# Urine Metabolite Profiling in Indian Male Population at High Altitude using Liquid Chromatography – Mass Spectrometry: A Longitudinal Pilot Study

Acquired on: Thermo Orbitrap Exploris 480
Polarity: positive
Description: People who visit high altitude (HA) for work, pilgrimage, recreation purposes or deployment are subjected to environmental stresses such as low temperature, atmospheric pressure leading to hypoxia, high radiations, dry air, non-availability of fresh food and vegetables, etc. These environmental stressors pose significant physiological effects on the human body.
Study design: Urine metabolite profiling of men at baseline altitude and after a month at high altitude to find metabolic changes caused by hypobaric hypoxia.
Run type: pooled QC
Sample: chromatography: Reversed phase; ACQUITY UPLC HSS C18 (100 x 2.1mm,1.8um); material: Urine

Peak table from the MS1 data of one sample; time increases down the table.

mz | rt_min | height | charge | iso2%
270.1449 | 1.24 | 4.0e6 | - | -
168.0147 | 1.24 | 4.0e6 | - | -
750.3021 | 1.24 | 3.7e6 | - | -
256.0695 | 1.24 | 3.7e6 | - | -
167.0737 | 1.24 | 3.3e6 | - | -
343.0539 | 1.24 | 3.1e6 | - | -
183.0764 | 1.24 | 2.4e6 | - | -
199.0826 | 1.26 | 1.2e7 | - | -
245.0955 | 1.26 | 8.8e6 | - | -
263.1101 | 1.26 | 8.2e6 | - | -
156.1019 | 1.26 | 8.1e6 | - | -
268.1041 | 1.26 | 3.8e6 | - | -
271.0926 | 1.26 | 3.7e6 | - | -
298.1144 | 1.26 | 3.3e6 | - | -
303.1187 | 1.26 | 2.9e6 | - | -
246.1336 | 1.26 | 2.8e6 | - | -
306.1548 | 1.26 | 2.7e6 | - | -
159.0845 | 1.26 | 2.7e6 | - | -
129.1022 | 1.26 | 2.5e6 | - | -
345.0931 | 1.26 | 2.5e6 | - | -
179.1179 | 1.27 | 1.8e7 | 1 | -
601.2759 | 1.27 | 7.5e6 | 2 | -
220.1293 | 1.27 | 6.8e6 | - | -
387.1877 | 1.27 | 6.5e6 | 1 | -
374.1308 | 1.27 | 6.3e6 | - | -
269.1245 | 1.27 | 5.5e6 | - | -
180.1019 | 1.27 | 4.2e6 | - | -
125.1073 | 1.27 | 4.0e6 | - | -
170.0812 | 1.27 | 4.0e6 | - | -
442.1072 | 1.27 | 2.8e6 | - | -
213.1234 | 1.29 | 2.1e7 | 1 | 13
420.1252 | 1.29 | 1.0e7 | 1 | -
180.0655 | 1.29 | 8.5e6 | - | -
230.1135 | 1.29 | 5.8e6 | - | -
161.1113 | 1.29 | 4.4e6 | - | -
306.1085 | 1.29 | 3.0e6 | - | -
463.1683 | 1.30 | 1.4e7 | 1 | -
227.1391 | 1.30 | 1.3e7 | 1 | -
200.1030 | 1.30 | 1.2e7 | - | -
116.1070 | 1.30 | 7.6e6 | - | -
